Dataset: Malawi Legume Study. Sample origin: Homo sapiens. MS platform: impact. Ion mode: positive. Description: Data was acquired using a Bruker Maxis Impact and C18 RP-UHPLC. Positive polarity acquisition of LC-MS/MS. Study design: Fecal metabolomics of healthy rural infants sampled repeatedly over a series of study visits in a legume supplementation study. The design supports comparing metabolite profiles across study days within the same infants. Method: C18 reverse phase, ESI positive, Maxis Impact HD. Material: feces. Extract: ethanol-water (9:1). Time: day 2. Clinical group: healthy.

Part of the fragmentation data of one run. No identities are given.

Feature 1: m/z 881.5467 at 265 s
dominant [>50%]: [355.2620 / 373.2746 / 409.2937]
major [15-50%]: [374.2774 / 410.2925 / 356.2650 / 391.2831 / 337.2532]
minor [4-15%]: [159.1172 / 199.1491 / 213.1647 / 392.2884 / 195.1383 / 338.2629 / 185.1340 / 173.1317 / 375.2824]

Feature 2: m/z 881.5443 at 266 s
dominant [>50%]: [355.2633 / 373.2726 / 409.2946]
major [15-50%]: [356.2682 / 374.2801 / 385.3086]
minor [4-15%]: [410.2960 / 391.2878 / 403.3183 / 337.2549 / 357.2824 / 159.1190 / 227.1788 / 199.1496 / 404.3268 / 129.0885 / 133.1017 / 409.2201]

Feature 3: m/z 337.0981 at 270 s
dominant [>50%]: [156.0763]
major [15-50%]: [165.0908 / 110.0676 / 319.1859 / 304.3430 / 300.2355 / 276.1754 / 199.1179 / 324.1336 / 313.2045]
minor [4-15%]: [203.1055 / 335.2211 / 112.0862 / 301.1785 / 332.3730 / 303.2147 / 329.6731 / 241.1300]

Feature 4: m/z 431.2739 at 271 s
dominant [>50%]: [431.2776]
minor [4-15%]: [429.2666]
trace [<4%]: [429.3041 / 133.1084 / 251.1789 / 219.9727 / 222.1337 / 418.3549 / 400.2091 / 143.0888 / 296.8772 / 178.1266 / 348.1583 / 413.3037 / 429.2160 / 169.0981 / 256.2137 / 205.1604]

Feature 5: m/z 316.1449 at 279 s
dominant [>50%]: [180.1026]
major [15-50%]: [149.0596 / 303.1691 / 240.0555]
minor [4-15%]: [258.0648 / 124.0753 / 196.0625 / 181.1033 / 222.0453 / 166.0854 / 120.0817 / 224.0631 / 138.0901 / 214.0753 / 200.0609 / 162.0941 / 303.6690 / 304.1705]

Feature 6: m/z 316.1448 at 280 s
dominant [>50%]: [180.1025]
major [15-50%]: [303.1721 / 240.0536]
minor [4-15%]: [124.0754 / 222.0445 / 181.1075 / 316.1442 / 258.0648 / 304.1772 / 204.0309 / 138.0879 / 196.0661 / 120.0814 / 166.0886 / 134.0974 / 149.0606]

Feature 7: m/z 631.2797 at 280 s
dominant [>50%]: [631.2830]
major [15-50%]: [365.1374 / 347.1261 / 508.2144 / 180.1043]
minor [4-15%]: [240.0563 / 303.1764 / 222.0445 / 400.1293 / 401.1362 / 329.1192 / 224.0591 / 331.1319 / 629.2758 / 506.1946 / 366.1359 / 509.2083 / 383.1260]

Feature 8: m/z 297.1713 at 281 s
dominant [>50%]: [166.0867 / 154.0764 / 180.1015]
major [15-50%]: [126.0906 / 131.0728 / 235.1307 / 125.0840 / 167.0890 / 271.1438 / 124.0734]
minor [4-15%]: [291.1703 / 164.0697 / 181.1043 / 172.0866 / 140.0788 / 123.0582 / 285.1627 / 211.1228]

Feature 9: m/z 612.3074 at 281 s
dominant [>50%]: [313.1528]
major [15-50%]: [325.1518 / 202.0839 / 303.1712 / 180.1023]
minor [4-15%]: [314.1573 / 365.1366 / 490.2305 / 347.1292 / 146.0582 / 181.1052 / 304.1721 / 367.1662 / 281.1599 / 326.1576 / 343.1670 / 203.0870 / 188.0691]

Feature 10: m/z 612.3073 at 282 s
dominant [>50%]: [313.1523 / 202.0839 / 325.1521]
major [15-50%]: [180.1014 / 303.1701]
minor [4-15%]: [314.1559 / 490.2285 / 347.1270 / 190.0851 / 146.0573 / 365.1380 / 326.1563 / 203.0887 / 367.1645 / 593.3390 / 491.2350 / 281.1657]

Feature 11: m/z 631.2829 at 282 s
dominant [>50%]: [631.2780 / 365.1368]
major [15-50%]: [347.1276 / 303.1716 / 508.2091]
minor [4-15%]: [366.1473 / 180.1002 / 509.1611 / 509.2108 / 236.0489 / 240.0527 / 400.1290 / 452.1836 / 211.9294 / 301.1405 / 251.1905 / 377.1407 / 254.0715]

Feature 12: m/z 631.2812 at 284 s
dominant [>50%]: [631.2786]
major [15-50%]: [365.1385 / 347.1304 / 366.1458 / 180.1071]
minor [4-15%]: [507.2007 / 401.1355 / 508.2038 / 357.2392 / 341.1121 / 345.1480 / 359.1425 / 241.0508 / 238.9659 / 377.1395 / 301.1560 / 306.0880 / 400.1271]

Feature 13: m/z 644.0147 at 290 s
dominant [>50%]: [644.0099]
major [15-50%]: [180.1032]
minor [4-15%]: [272.1458 / 380.2115 / 578.9910 / 126.9705 / 383.3478 / 277.0362 / 317.0733 / 86.0957 / 379.1630 / 642.2656 / 207.1349 / 595.3026 / 286.9962 / 640.9838 / 165.0927 / 280.1223]

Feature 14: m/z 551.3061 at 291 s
dominant [>50%]: [551.3029]
minor [4-15%]: [235.1681 / 175.1499 / 245.1931 / 189.1639 / 120.0799 / 395.2435 / 108.0880 / 437.2867 / 505.2879 / 218.1630 / 317.2089 / 416.1725 / 518.7218 / 505.3292 / 179.1053 / 549.3158 / 86.0852]

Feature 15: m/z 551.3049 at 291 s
dominant [>50%]: [551.3033]
minor [4-15%]: [263.1648 / 189.1691 / 336.1682 / 162.0762 / 549.3118]
trace [<4%]: [271.2090 / 453.3444 / 506.9206 / 318.0881 / 373.1445 / 502.0798 / 407.3379 / 533.2380 / 131.0837 / 180.0901 / 534.3072 / 549.4290]

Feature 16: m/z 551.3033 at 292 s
dominant [>50%]: [551.3016]
minor [4-15%]: [86.0960 / 189.1618 / 454.3423 / 217.1602 / 317.2046]
trace [<4%]: [201.1647 / 185.1560 / 318.2093 / 175.1459 / 434.2658 / 187.1447 / 412.1927 / 504.2749 / 235.1600 / 543.2868 / 234.1235 / 471.3478]

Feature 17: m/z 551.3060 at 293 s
dominant [>50%]: [551.3033]
minor [4-15%]: [86.0951]
trace [<4%]: [549.2435 / 253.1900 / 547.3252 / 217.1606 / 191.1795 / 263.1605 / 453.3401 / 271.2123 / 530.5237 / 149.0976 / 173.1403 / 235.1309 / 313.2162 / 121.0995 / 261.1485 / 435.3405]

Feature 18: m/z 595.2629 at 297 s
dominant [>50%]: [180.1015 / 303.1710]
major [15-50%]: [344.1665 / 343.1649 / 593.3328 / 304.1724 / 468.2468 / 592.3099]
minor [4-15%]: [164.0719 / 181.1044 / 469.2579 / 593.2733 / 345.1709 / 210.1140 / 120.0794 / 142.9407 / 283.1426 / 124.0776]

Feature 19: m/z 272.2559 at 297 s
dominant [>50%]: [254.2479]
minor [4-15%]: [224.2363 / 255.2455 / 95.0857 / 139.1080 / 211.2070 / 239.0876 / 88.0737 / 122.0713 / 187.0572 / 219.2168 / 256.2361 / 189.9851 / 148.0688 / 181.0679 / 197.0264 / 239.1133 / 85.0648]

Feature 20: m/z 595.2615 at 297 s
dominant [>50%]: [303.1693 / 180.1021]
major [15-50%]: [592.3247 / 343.1666 / 593.3363 / 468.2513 / 344.1749 / 304.1725]
minor [4-15%]: [124.0755 / 142.9426 / 595.2567 / 181.1059 / 495.2061 / 164.0712 / 305.1771 / 120.0839 / 303.1181]

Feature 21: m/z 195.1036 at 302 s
dominant [>50%]: [167.0701]
major [15-50%]: [168.0735]
minor [4-15%]: [135.0478 / 136.0473 / 149.0606 / 191.9300 / 95.0470 / 124.0422 / 182.0152 / 171.9269 / 172.9697 / 152.0722 / 168.1498 / 121.0313 / 139.0416 / 161.1050 / 170.9586 / 107.0834]

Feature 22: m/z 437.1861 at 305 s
dominant [>50%]: [437.1909]
major [15-50%]: [156.0793]
minor [4-15%]: [306.9330 / 288.0990 / 160.9940 / 254.1130 / 370.1890 / 110.0697 / 375.6858 / 145.0282 / 185.9439 / 398.8984 / 422.1519 / 422.4854 / 266.2491 / 117.9982 / 192.9771 / 305.1185]

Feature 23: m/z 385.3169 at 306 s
dominant [>50%]: [385.3181]
major [15-50%]: [147.1176 / 367.3405 / 383.2583]
minor [4-15%]: [383.3414 / 163.1520 / 177.0042 / 383.2930 / 137.1285 / 221.0342 / 166.0873 / 365.0232 / 167.0643 / 239.0959 / 315.0984 / 293.1335 / 368.3913 / 86.0942]

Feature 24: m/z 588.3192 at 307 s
dominant [>50%]: [343.1660]
major [15-50%]: [253.1349]
minor [4-15%]: [180.1030 / 211.1277 / 301.1630 / 303.1744 / 344.1665 / 466.2233 / 251.1237 / 238.1082 / 345.1399 / 585.3099 / 586.0513 / 340.2010 / 299.0525 / 360.2223 / 214.1466 / 585.4094]

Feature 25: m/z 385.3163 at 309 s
dominant [>50%]: [385.3155]
major [15-50%]: [369.3091 / 383.2600]
minor [4-15%]: [365.3200 / 85.0284 / 158.0949 / 175.1160 / 186.1271 / 367.3333 / 204.0995 / 346.8942 / 159.1179 / 199.1119 / 185.1271 / 290.2199 / 368.2791 / 301.0848 / 130.0944]

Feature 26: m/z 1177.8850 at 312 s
dominant [>50%]: [357.2792]
major [15-50%]: [785.5923 / 358.2827 / 786.5959]
minor [4-15%]: [375.2890 / 787.5999]

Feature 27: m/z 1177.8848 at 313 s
dominant [>50%]: [357.2791]
major [15-50%]: [785.5937 / 358.2834 / 786.5970]
minor [4-15%]: [375.2903 / 787.5975]

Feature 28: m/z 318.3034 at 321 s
dominant [>50%]: [318.2989]
minor [4-15%]: [172.1004 / 118.0872 / 282.2722 / 197.1989 / 123.1049 / 215.1035 / 283.2466 / 284.0645 / 264.2807 / 136.9089 / 268.9474 / 177.1402 / 249.0143 / 86.0565 / 123.0779 / 256.2484 / 151.0640]

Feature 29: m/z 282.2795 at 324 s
dominant [>50%]: [282.2767]
minor [4-15%]: [95.0827 / 264.2699 / 217.0908 / 219.9944 / 111.1151 / 83.0856 / 107.0859 / 159.0092 / 192.9551 / 236.9913 / 136.9342 / 183.0620 / 268.2632 / 93.0703 / 228.9780 / 253.2790 / 267.0284]

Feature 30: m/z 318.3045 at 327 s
dominant [>50%]: [318.2998]
major [15-50%]: [282.2801]
minor [4-15%]: [300.2906 / 142.1375 / 87.1019 / 197.0472 / 309.9944 / 291.1571 / 183.1729 / 251.9276 / 197.0963 / 221.0087 / 83.0866 / 111.1147 / 196.0984 / 254.2480 / 123.1186 / 231.0811]

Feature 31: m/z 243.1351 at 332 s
dominant [>50%]: [243.1339]
minor [4-15%]: [224.1350 / 193.0058 / 95.0149 / 166.0490 / 93.0666 / 85.0991 / 197.0151]

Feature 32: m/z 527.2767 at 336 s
dominant [>50%]: [142.9398]
major [15-50%]: [341.3063 / 160.9506]
minor [4-15%]: [268.9925 / 498.5099 / 137.0969 / 179.9759 / 288.0617 / 488.5321 / 253.1572 / 527.2811 / 342.3058 / 142.0281 / 459.2233 / 199.0262 / 376.8932 / 301.1151 / 403.9017]

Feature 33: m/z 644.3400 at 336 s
dominant [>50%]: [557.2824 / 539.2722 / 213.9695]
major [15-50%]: [598.3076 / 154.9323 / 190.9517 / 558.2812 / 195.9585 / 540.2838 / 172.9404 / 616.3178 / 621.3258 / 617.3165]
minor [4-15%]: [580.2877 / 599.3345 / 523.2742 / 236.9793 / 581.3275]

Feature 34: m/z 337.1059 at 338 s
dominant [>50%]: [337.1064]
minor [4-15%]: [335.2138 / 335.3146 / 335.0769 / 320.6748 / 335.1612 / 226.1575 / 149.0771 / 274.1961]
trace [<4%]: [289.1443 / 316.6556 / 279.1303 / 114.0874 / 292.9148 / 289.8813 / 181.1594 / 212.8953 / 317.1805]

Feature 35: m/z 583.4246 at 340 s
dominant [>50%]: [583.4214 / 329.1986 / 311.1894]
major [15-50%]: [347.2083 / 312.1960 / 330.2061]
minor [4-15%]: [293.1773 / 164.9189 / 348.2168 / 331.2068 / 208.0553 / 162.0562 / 481.9929 / 581.2835 / 294.1812 / 347.1236 / 114.9099 / 149.1357]

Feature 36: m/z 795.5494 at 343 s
dominant [>50%]: [795.5443]
trace [<4%]: [362.8599 / 390.7591 / 147.1140 / 511.2834 / 367.2860 / 668.2357 / 250.1591 / 367.8340 / 527.0730 / 762.4274 / 149.1295 / 303.1706 / 363.1661 / 446.1865 / 262.8979 / 499.1127 / 689.5072]

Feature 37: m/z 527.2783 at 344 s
dominant [>50%]: [142.9396]
minor [4-15%]: [160.9481 / 341.3080 / 343.3147 / 354.2998]

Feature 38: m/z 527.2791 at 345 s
dominant [>50%]: [142.9382]
major [15-50%]: [160.9499]
minor [4-15%]: [527.2855 / 341.2982 / 223.1554 / 342.3105 / 322.1777 / 341.2733 / 98.9867 / 460.1335]

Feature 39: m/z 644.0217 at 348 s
dominant [>50%]: [557.2823 / 539.2694]
major [15-50%]: [540.2662 / 598.3117 / 136.9216 / 172.9422 / 558.2817 / 213.9721 / 154.9335 / 521.2643 / 190.9553]
minor [4-15%]: [621.3248 / 559.2867 / 541.2642 / 195.9595 / 599.3079 / 541.2256 / 208.9636]

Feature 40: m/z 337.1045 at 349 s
dominant [>50%]: [337.1033]
minor [4-15%]: [296.2111 / 299.1564 / 318.3034 / 97.1018 / 319.2388 / 318.1488]
trace [<4%]: [123.1158 / 137.0587 / 147.0656 / 180.1062 / 124.0793 / 335.1882 / 136.0757]

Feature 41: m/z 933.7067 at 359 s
dominant [>50%]: [355.2165 / 635.4576]
major [15-50%]: [337.2063 / 636.4623 / 356.2193]
minor [4-15%]: [343.2209 / 373.2266 / 261.1009 / 338.2081 / 637.4645 / 319.1964 / 243.0920]

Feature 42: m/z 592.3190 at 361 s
dominant [>50%]: [301.1551]
major [15-50%]: [303.1711 / 180.1021 / 302.1576]
minor [4-15%]: [299.1392 / 343.1649 / 466.2375 / 304.1737 / 592.3273 / 273.1620]

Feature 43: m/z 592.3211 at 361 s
dominant [>50%]: [301.1555]
major [15-50%]: [180.1022 / 303.1702 / 302.1588]
minor [4-15%]: [299.1384 / 343.1675 / 466.2333 / 300.1437 / 592.3146 / 273.1615]

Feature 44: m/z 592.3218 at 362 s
dominant [>50%]: [301.1542]
major [15-50%]: [303.1701 / 180.1026 / 302.1578]
minor [4-15%]: [299.1393 / 466.2367 / 343.1655 / 304.1728 / 592.3249 / 273.1591 / 181.1066]

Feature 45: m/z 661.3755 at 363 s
dominant [>50%]: [661.3778]
major [15-50%]: [229.1515 / 557.2181]
minor [4-15%]: [555.2447 / 315.3173 / 509.2613 / 622.0113 / 328.9099 / 521.7659 / 243.2029 / 542.1145 / 231.9768 / 501.0543 / 581.7794 / 648.2941 / 658.2790 / 335.0223 / 365.2882]

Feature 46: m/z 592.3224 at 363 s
dominant [>50%]: [301.1553]
major [15-50%]: [303.1701 / 180.1024 / 302.1596]
minor [4-15%]: [299.1396 / 466.2338 / 592.3175 / 304.1740 / 273.1616]

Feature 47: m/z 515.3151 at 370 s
dominant [>50%]: [459.2492 / 515.3148 / 104.1072]
major [15-50%]: [313.2728 / 460.2520]
minor [4-15%]: [146.9810 / 86.0977 / 184.0748 / 180.9561]

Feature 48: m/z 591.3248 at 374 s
dominant [>50%]: [301.1542 / 299.1389 / 303.1707 / 180.1021]
major [15-50%]: [591.3196 / 343.1645 / 300.1419]
minor [4-15%]: [302.1613 / 589.3018 / 181.1034 / 464.2233 / 466.2303 / 344.1743 / 242.1437 / 273.1661 / 239.1187 / 213.1408 / 297.1247]

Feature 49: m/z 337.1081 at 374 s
dominant [>50%]: [337.1071]
major [15-50%]: [319.3092]
minor [4-15%]: [278.2859 / 317.2566 / 304.9202 / 333.1552 / 243.1138 / 124.0798 / 197.0757 / 264.1024]
trace [<4%]: [151.0321 / 230.1423 / 319.2594 / 109.0771 / 285.1064 / 139.0082 / 282.7153 / 277.1556]

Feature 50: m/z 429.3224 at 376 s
dominant [>50%]: [429.3185]
minor [4-15%]: [337.2766 / 427.3587 / 99.9886 / 162.0098 / 292.2971 / 115.0377 / 123.0944 / 133.1063 / 168.9695 / 301.9809 / 357.1267 / 373.3398 / 426.3568 / 187.1393 / 319.3171 / 369.3180 / 240.0227]

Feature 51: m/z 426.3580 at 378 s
dominant [>50%]: [85.0279 / 424.3457]
major [15-50%]: [357.2331 / 339.2215 / 375.2475]
minor [4-15%]: [406.2577 / 245.1224 / 358.2346 / 424.2820 / 81.0676 / 194.9769 / 334.2743 / 286.2475 / 274.0151 / 389.3070 / 424.7748 / 376.2448 / 235.8337]

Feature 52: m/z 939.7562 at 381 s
dominant [>50%]: [639.4883]
major [15-50%]: [357.2322 / 640.4913 / 339.2215 / 375.2429]
minor [4-15%]: [345.2396 / 641.4933 / 321.2109 / 358.2353 / 340.2247]

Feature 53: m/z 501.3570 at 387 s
dominant [>50%]: [501.3525]
major [15-50%]: [443.2603 / 499.3478 / 498.3386]
minor [4-15%]: [313.2766 / 438.2227 / 104.1056 / 409.1529 / 357.1713 / 459.2238 / 443.2005 / 145.0309 / 489.5178 / 122.0659 / 482.4073 / 265.2054 / 342.1950 / 465.2580]

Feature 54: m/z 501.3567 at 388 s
dominant [>50%]: [501.3513]
major [15-50%]: [499.3424 / 104.1084]
minor [4-15%]: [499.2968 / 216.0573 / 499.3914 / 266.9427 / 338.1306 / 240.0574 / 439.0177 / 454.5154 / 89.1044 / 184.0700 / 282.0794 / 417.9662 / 436.2151 / 93.0688 / 217.1095]

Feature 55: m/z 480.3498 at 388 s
dominant [>50%]: [480.3449]
major [15-50%]: [104.1083 / 339.2913 / 124.9961]
minor [4-15%]: [355.2118 / 184.0786 / 478.3298 / 109.0925 / 443.3121 / 173.1357 / 259.9797 / 86.0969 / 340.2897 / 397.8290 / 412.1285 / 109.0702 / 165.0942 / 126.0020]

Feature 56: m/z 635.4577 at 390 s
dominant [>50%]: [635.4594 / 355.2169 / 373.2273]
major [15-50%]: [337.1058 / 356.2239 / 337.2097 / 321.2409 / 374.2335]
minor [4-15%]: [343.2269 / 338.1134 / 338.2083 / 199.1016]
trace [<4%]: [337.0545 / 377.2213]

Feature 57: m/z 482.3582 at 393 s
dominant [>50%]: [480.3445 / 341.3056 / 104.1056]
major [15-50%]: [184.0708 / 466.3834 / 240.1022 / 480.3066 / 125.0003 / 162.1140 / 465.3770 / 175.1407 / 342.3334 / 407.7498 / 437.2113 / 120.9660 / 260.9136 / 269.0728 / 332.6765]

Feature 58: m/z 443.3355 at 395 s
dominant [>50%]: [443.3386]
minor [4-15%]: [441.2917 / 441.3925 / 166.0915 / 165.0865 / 297.8001 / 417.2002 / 374.9875 / 427.3475 / 210.8967 / 144.0788 / 110.0846 / 217.0671 / 173.1286 / 317.1913 / 391.7309 / 155.0080 / 159.0258]

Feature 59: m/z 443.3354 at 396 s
dominant [>50%]: [443.3356]
minor [4-15%]: [317.2005 / 441.3800 / 401.2203 / 403.2398]
trace [<4%]: [157.0176 / 321.2147 / 145.0522 / 299.2004 / 130.0519 / 96.0886 / 98.0599 / 265.1987 / 232.1344 / 233.1701 / 114.9877 / 314.7308 / 441.3298]

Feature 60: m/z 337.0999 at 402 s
dominant [>50%]: [201.1771 / 324.1430 / 294.0570 / 297.1974 / 199.0056]
